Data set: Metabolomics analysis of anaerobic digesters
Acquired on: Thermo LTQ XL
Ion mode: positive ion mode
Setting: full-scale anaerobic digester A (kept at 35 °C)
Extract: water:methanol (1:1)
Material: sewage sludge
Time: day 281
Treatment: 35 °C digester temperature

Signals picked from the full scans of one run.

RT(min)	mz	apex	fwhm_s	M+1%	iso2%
0.82	328.197	3.4e4	4	-	-
0.82	570.457	3.2e4	4	-	-
0.82	223.154	3.1e4	3	-	-
0.82	356.264	2.8e4	4	-	-
0.82	331.209	1.8e4	5	-	-
0.82	614.446	1.7e4	11	-	-
0.82	317.194	1.3e4	7	-	-
0.82	389.250	1.1e4	4	-	-
0.82	66.149	8.7e3	35	-	-
0.84	256.263	8.9e4	3	-	-
0.84	372.223	4.6e4	3	-	-
0.84	246.206	2.6e4	12	-	-
0.84	556.404	2.2e4	5	-	-
0.84	244.191	1.9e4	5	-	-
0.84	279.134	1.8e4	5	-	-
0.84	267.180	1.8e4	7	-	-
0.84	165.109	1.7e4	12	-	-
0.84	302.268	1.6e4	6	-	-
0.84	488.342	1.3e4	4	-	-
0.84	527.384	1.0e4	4	-	-
0.84	170.957	8.3e3	7	-	-
0.84	311.207	8.0e3	4	-	-
0.85	300.289	9.1e4	4	15	-
0.85	258.242	6.2e4	6	-	-
0.85	316.284	5.7e4	4	-	-
0.85	558.436	4.8e4	4	47	-
0.85	118.086	3.3e4	8	-	-
0.85	328.321	2.2e4	4	-	-
0.85	416.249	2.2e4	4	-	-
0.85	140.001	1.7e4	5	-	-
0.85	308.096	1.7e4	7	-	-
0.85	200.023	1.4e4	4	-	-
0.85	112.895	1.1e4	10	-	-
0.85	209.138	1.1e4	8	-	-
0.87	290.269	3.6e5	6	13	-
0.87	406.202	2.4e5	6	21	-
0.87	326.378	4.1e4	5	-	-
0.87	124.086	2.3e4	10	-	-
0.87	168.960	1.0e4	5	-	-
0.87	359.371	8.4e3	5	-	-
0.88	123.091	1.4e5	7	-	-
0.88	304.300	2.4e4	6	-	-
0.88	316.212	1.9e4	5	-	-
0.90	242.284	1.9e5	7	12	-
0.90	101.071	6.8e4	8	-	-
0.91	358.368	2.1e4	11	-	-
0.93	330.336	2.5e4	12	22	30
0.93	356.352	1.2e4	11	-	-
0.94	60.044	2.4e5	6	-	-
0.94	64.015	1.5e5	3	-	-
0.94	179.040	3.1e4	5	-	-
0.94	131.081	1.0e4	11	-	-
0.96	274.274	2.3e4	14	-	-
0.96	192.141	8.9e3	5	-	-
0.97	286.118	1.1e4	8	-	-
0.97	81.044	9.9e3	14	-	-
0.97	387.180	8.7e3	18	-	-
0.99	227.175	2.0e4	12	-	-
1.02	165.113	1.2e4	5	-	-
1.02	122.096	9.9e3	8	-	-
1.03	177.043	1.2e5	6	-	-
1.03	194.070	8.0e3	60	-	-
1.06	181.037	3.6e4	6	-	-
1.06	716.061	1.1e4	6	-	-
1.06	127.050	9.0e3	12	-	-
1.06	243.097	7.8e3	14	-	-
1.09	230.046	1.3e4	7	-	-
1.11	151.096	1.1e5	10	-	-
1.11	289.041	1.3e4	27	-	-
1.11	496.420	9.4e3	18	-	-
1.11	397.294	7.5e3	10	-	-
1.12	74.096	5.5e4	22	-	-
1.12	173.078	1.3e4	20	-	-
1.14	711.070	1.7e5	56	-	-
1.14	232.044	1.9e4	53	-	-
1.14	88.063	1.5e4	20	-	-
1.14	234.040	1.1e4	25	-	-
1.14	95.060	8.5e3	40	-	-
1.15	179.040	1.2e5	48	-	-
1.15	340.047	5.5e4	56	-	-
1.15	415.324	8.7e3	12	-	-
1.17	114.091	2.1e4	25	-	-
1.17	468.388	1.0e4	14	-	-
1.18	342.044	2.4e4	52	-	-
1.18	503.376	1.2e4	17	-	-
1.18	222.185	9.1e3	9	-	-
1.20	713.067	1.9e5	56	-	-
1.20	122.096	1.2e4	40	-	-
1.20	196.067	8.4e3	36	-	-
1.20	267.180	8.3e3	19	-	-
1.21	164.110	2.4e5	9	-	-
1.21	168.123	5.5e4	23	-	-
1.21	283.050	3.7e4	56	-	-
1.21	287.044	3.7e4	49	-	-
1.21	105.090	9.2e3	16	-	-
1.23	64.015	1.9e5	6	-	-
1.24	377.326	1.1e4	14	-	-
1.26	715.064	1.5e5	56	-	-
1.26	217.104	5.4e4	27	-	-
1.26	306.264	2.3e4	26	-	-
1.26	714.064	1.5e4	26	-	-
1.27	151.096	1.3e5	16	-	-
1.27	717.061	8.0e4	56	-	-
1.27	74.096	5.0e4	33	-	-
1.27	336.053	4.1e4	48	-	-
1.27	458.347	3.7e4	88	-	-
1.27	89.059	2.8e4	13	-	-
1.27	707.076	2.5e4	33	-	-
1.27	133.085	2.1e4	13	-	-
1.27	512.414	1.2e4	11	-	-
1.27	118.086	9.9e3	26	-	-
1.27	177.112	9.9e3	30	-	-
1.27	662.045	7.5e3	10	-	-
1.29	338.050	7.4e4	52	-	-
1.29	719.058	3.8e4	53	-	-
1.29	397.294	7.6e3	15	-	-
1.30	175.096	3.1e4	8	-	-
1.30	712.067	1.4e4	24	-	-
1.30	215.175	1.1e4	20	-	-
1.32	60.044	2.3e5	9	-	-
1.33	64.015	2.4e5	5	-	-
1.33	177.043	1.5e5	47	-	-
1.33	230.047	1.3e4	30	-	-
1.35	81.044	9.1e3	28	-	-
1.38	212.149	6.2e4	35	15	-
1.40	721.056	1.1e4	52	-	-
1.41	196.126	2.6e4	31	-	-
1.41	660.047	8.7e3	6	-	-
1.43	79.989	2.8e5	20	-	-
1.43	83.060	7.3e4	31	-	-
1.43	285.047	5.7e4	55	-	-
1.43	210.133	3.1e4	25	-	-
1.43	89.059	2.8e4	11	-	-
1.43	133.085	2.1e4	7	-	-
1.44	64.015	2.0e5	5	-	-
1.44	81.988	1.2e4	15	-	-
1.44	165.113	1.2e4	11	-	-
1.49	175.096	7.3e4	22	-	-
1.50	60.044	2.8e5	4	2	-
1.50	79.989	2.5e5	7	-	-
1.50	718.059	8.0e3	16	-	-
1.52	164.110	2.3e5	14	-	-
1.52	64.015	2.2e5	9	-	-
1.55	215.089	8.8e3	40	-	-
1.56	81.988	1.1e4	17	-	-
1.58	709.073	8.8e4	56	-	-
1.58	285.031	8.6e3	9	-	-
1.59	378.321	1.5e4	5	-	-
1.59	243.170	7.5e3	18	-	-
1.61	257.178	1.1e4	33	-	-
1.61	142.016	1.0e4	22	-	-
1.62	438.378	1.6e4	70	-	-
1.64	326.378	8.5e3	8	-	-
1.65	79.989	2.2e5	6	-	-
1.65	502.373	3.9e4	97	-	-
1.65	151.096	2.8e4	6	-	-
1.65	452.394	1.1e4	12	-	-
1.65	81.988	1.0e4	14	-	-
1.67	164.110	2.0e5	6	-	-
1.67	239.149	1.5e5	48	10	-
1.67	83.060	2.1e4	6	-	-
1.67	141.066	7.9e3	27	-	-
1.68	482.404	1.6e4	57	30	-
1.68	88.063	1.4e4	28	-	-
1.70	59.060	3.5e5	8	-	-
1.70	147.043	1.6e4	5	-	-
1.71	89.059	1.1e4	11	-	-
1.73	547.402	9.9e3	34	-	-
1.76	83.060	1.8e4	15	-	-
1.78	60.044	1.9e5	5	-	-
1.78	266.124	1.5e4	34	-	-
1.78	196.067	8.7e3	12	-	-
1.79	88.063	9.5e3	13	-	-
1.82	74.096	4.6e4	22	-	-
1.82	305.157	2.0e4	12	-	-
1.84	59.060	3.2e5	10	-	-
1.85	79.989	2.5e5	5	-	-
1.85	261.130	4.2e4	16	-	-
1.87	259.115	1.6e4	20	-	-
1.87	459.350	9.7e3	13	-	-
1.87	591.428	7.6e3	20	-	-
1.88	256.175	8.3e4	48	-	-
1.90	81.987	1.4e4	14	-	-
1.93	79.989	3.8e5	5	-	-
1.93	60.044	2.2e5	9	-	-
1.94	64.015	3.0e5	7	2	-
1.99	59.060	2.7e5	8	-	-
1.99	287.116	4.8e4	17	-	-
2.00	164.110	1.3e5	9	-	-
2.00	123.092	2.0e4	17	-	-
2.00	277.105	9.8e3	37	-	-
2.02	118.086	9.3e3	8	-	-
2.05	64.015	3.1e5	8	-	-
2.05	214.016	1.2e4	30	-	-
2.10	268.096	1.4e4	5	-	-
2.10	391.283	8.8e3	22	-	-
2.11	60.044	2.2e5	8	3	-
2.11	133.027	9.5e3	16	-	-
2.13	136.061	8.3e4	9	-	-
2.13	227.175	2.8e4	26	-	-
2.13	546.399	2.7e4	60	-	-
2.13	83.060	2.2e4	18	-	-
2.13	286.119	2.1e4	7	-	-
2.13	590.425	1.8e4	13	-	-
2.13	124.087	1.7e4	4	-	-
2.13	526.430	1.7e4	10	-	-
2.13	114.091	1.6e4	14	-	-
2.13	301.205	1.6e4	27	-	-
2.13	296.185	1.3e4	8	-	-
2.13	165.113	1.3e4	35	-	-
2.13	272.170	1.2e4	35	-	-
2.13	634.452	1.2e4	4	-	-
2.13	496.420	1.2e4	7	-	-
2.13	79.029	1.1e4	4	-	-
2.13	166.097	1.0e4	3	-	-
2.13	377.325	8.5e3	7	-	-
2.13	228.196	8.3e3	37	-	-
2.13	372.348	8.1e3	5	-	-
2.14	60.044	2.7e5	5	2	-
2.14	59.060	2.4e5	3	3	-
2.16	59.060	2.3e5	5	3	-
2.16	268.099	9.5e3	7	-	-
2.17	64.015	2.9e5	6	-	-
2.17	164.110	1.4e5	6	-	-
2.17	286.106	8.2e3	13	-	-
2.19	254.159	3.5e4	46	-	-
2.19	274.281	7.9e3	12	-	-
2.20	350.326	7.9e3	45	-	-
2.24	64.015	3.0e5	5	-	-
2.24	112.895	1.2e4	42	-	-
2.27	252.114	1.4e4	8	-	-
2.30	88.075	1.9e5	26	4	-
2.30	145.097	1.0e5	28	-	-
2.31	118.086	1.4e4	31	-	-
2.31	252.103	1.2e4	6	-	-
2.34	219.122	2.3e4	39	-	-
2.36	60.044	3.0e5	10	-	-
2.36	59.060	2.9e5	7	-	-
2.36	300.201	9.2e4	51	-	-
2.36	146.980	3.8e4	43	-	-
2.36	181.027	9.5e3	26	-	-
2.36	269.100	9.1e3	13	-	-
2.36	112.896	8.0e3	25	-	-
2.37	136.061	2.0e5	6	-	-
2.37	283.175	3.7e4	49	-	-
2.37	268.099	9.5e3	12	-	-
2.37	80.948	8.7e3	17	-	-
2.39	88.075	1.9e5	6	-	-
2.39	252.115	1.5e4	12	-	-
2.39	274.267	1.1e4	27	-	-
2.40	137.043	1.9e4	12	-	-
2.40	253.106	1.5e4	28	-	-
2.40	244.190	1.1e4	25	-	-
2.42	512.415	8.5e3	56	-	-
2.44	64.015	3.0e5	6	-	-
2.44	59.060	2.6e5	6	-	-
2.44	164.110	1.7e5	23	-	-
2.44	184.928	8.0e3	37	-	-
2.45	128.070	2.5e4	27	-	-
2.45	96.921	1.4e4	18	-	-
2.45	717.062	1.1e4	18	-	-
2.45	321.131	9.3e3	47	-	-
2.47	60.044	3.1e5	6	-	-
2.47	136.061	2.1e5	6	-	-
2.47	81.044	8.5e3	8	-	-
2.47	326.067	7.4e3	10	-	-
2.48	64.015	3.0e5	3	-	-
2.48	118.086	1.6e4	30	-	-
2.50	59.060	2.9e5	11	-	-
2.51	268.109	1.5e4	4	-	-
2.51	252.114	1.4e4	16	-	-
2.53	64.015	3.0e5	6	2	-
2.53	224.114	1.3e4	30	-	-
2.53	286.121	9.0e3	25	-	-
2.54	88.075	2.1e5	11	-	-
2.54	130.086	1.0e4	13	-	-
2.56	388.147	8.0e3	12	-	-
2.56	154.072	8.0e3	8	-	-
2.57	123.092	1.5e4	11	-	-
2.59	269.101	1.3e4	22	-	-
2.60	268.099	1.5e4	6	-	-
2.60	273.084	1.4e4	23	-	-
2.60	179.040	1.1e4	30	-	-
2.62	162.946	1.1e4	18	-	-
2.64	268.109	1.8e4	5	-	-
2.64	195.099	8.5e3	29	-	-
2.65	164.110	1.9e5	7	6	-
2.65	137.043	3.2e4	6	-	-
2.67	64.015	3.5e5	8	-	-
2.67	59.060	2.8e5	7	-	-
2.67	114.091	1.4e4	95	-	-
2.67	81.044	8.4e3	29	-	-
2.68	60.044	3.2e5	6	-	-
2.70	199.180	9.1e3	27	-	-
2.73	328.321	1.3e4	61	-	-
2.73	231.170	1.1e4	38	-	-
2.73	159.027	9.0e3	31	-	-
2.74	148.096	5.8e4	34	-	-
2.74	175.001	3.4e4	34	-	-
2.74	291.272	7.6e3	32	-	-
2.74	286.105	7.5e3	10	-	-
2.76	64.015	3.8e5	16	-	-
2.76	138.042	2.5e4	35	-	-
2.76	272.100	9.7e3	29	-	-
2.76	408.368	8.0e3	35	-	-
2.77	286.107	1.0e4	13	-	-
2.77	166.974	8.0e3	11	-	-
2.79	59.060	2.8e5	16	-	-
2.80	138.049	1.0e5	48	-	-
2.80	105.042	1.1e4	19	-	-
2.80	286.121	8.9e3	41	-	-
2.82	164.110	1.9e5	38	-	-
2.82	157.994	1.3e4	8	-	-
2.82	325.073	9.9e3	18	-	-
2.85	290.269	3.3e4	79	-	-
2.85	112.895	1.1e4	22	-	-
2.87	136.061	2.7e5	6	4	-
2.87	146.980	4.6e4	46	-	-
2.87	64.016	9.1e3	3	-	-
2.88	182.948	1.1e4	13	-	-
2.88	327.201	8.5e3	25	-	-
2.96	88.075	2.4e5	25	-	-
2.96	139.050	1.4e4	27	-	-
2.96	165.113	7.9e3	9	-	-
2.96	326.067	7.7e3	30	-	-
2.97	60.044	3.3e5	8	-	-
2.97	111.066	2.6e4	59	-	-
2.97	137.050	1.6e4	16	-	-
2.97	292.052	8.8e3	27	-	-
2.97	137.022	7.5e3	15	-	-
2.99	136.061	2.9e5	6	-	-
2.99	296.185	9.0e3	28	-	-
3.00	64.015	3.7e5	5	-	-
3.04	274.267	1.2e4	18	-	-
3.05	88.075	2.3e5	10	3	-
3.05	286.108	8.0e3	15	-	-
3.05	56.049	7.4e3	18	-	-
3.07	64.015	3.0e5	9	-	-
3.08	59.060	2.7e5	7	-	-
3.08	81.988	3.4e4	67	-	-
3.08	254.096	1.2e4	35	-	-
3.08	365.157	1.2e4	34	-	-
3.11	505.177	7.5e3	9	-	-
3.13	59.060	2.9e5	8	-	-
3.13	291.049	6.3e4	41	-	-
3.13	142.016	2.6e4	67	-	-
3.13	152.959	1.1e4	11	-	-
3.13	235.082	7.8e3	14	-	-
3.14	253.093	1.1e5	40	-	-
3.14	326.067	8.8e3	8	-	-
3.16	512.414	8.0e3	32	-	-
3.17	60.044	3.1e5	5	-	-
3.17	83.060	3.1e4	57	-	-
3.17	140.081	7.9e3	37	-	-
3.19	287.117	6.6e4	67	11	-
3.20	64.015	3.7e5	5	-	-
3.20	344.228	7.7e4	58	-	-
3.20	165.113	1.0e4	40	-	-
3.22	181.027	9.5e3	9	-	-
3.22	275.075	9.3e3	38	-	-
3.22	538.199	8.5e3	13	-	-
3.22	397.294	7.9e3	8	-	-
3.24	203.139	1.0e4	15	-	-
3.25	69.044	5.0e4	33	-	-
3.25	96.922	1.5e4	8	-	-
3.25	286.120	1.2e4	57	-	-
3.27	88.075	2.4e5	6	-	-
3.27	136.061	2.1e5	9	-	-
3.27	137.054	8.5e3	27	-	-
3.27	213.054	8.0e3	13	-	-
3.30	60.044	3.5e5	23	2	-
3.30	274.267	1.4e4	13	-	-
3.30	356.041	1.1e4	39	-	-
3.30	162.946	1.1e4	49	-	-
3.30	272.196	8.7e3	23	-	-
3.30	286.122	8.4e3	15	-	-
3.31	64.015	4.0e5	8	-	-
3.31	377.145	2.7e4	42	23	-
3.31	274.281	1.1e4	33	-	-
3.33	558.436	4.2e4	23	-	-
3.33	311.146	1.7e4	33	-	-
3.33	327.201	1.4e4	21	-	-
3.33	399.260	1.3e4	26	-	-
3.34	88.075	2.5e5	5	-	-
3.36	59.060	2.7e5	6	-	-
3.39	64.015	3.6e5	6	-	-
3.39	345.231	1.1e4	47	-	-
3.39	99.055	9.6e3	18	-	-
3.40	112.896	9.7e3	9	-	-
3.42	111.066	3.2e4	47	-	-
3.42	163.017	1.1e4	4	-	-
3.42	300.965	7.6e3	54	-	-
3.44	88.075	2.4e5	6	-	-
3.45	559.439	1.4e4	31	-	-
3.47	327.201	1.4e4	8	-	-
3.47	166.974	9.9e3	20	-	-
3.50	137.043	2.0e4	10	-	-
3.50	274.267	1.5e4	21	-	-
3.51	64.015	4.0e5	7	-	-
3.51	59.060	2.9e5	9	-	-
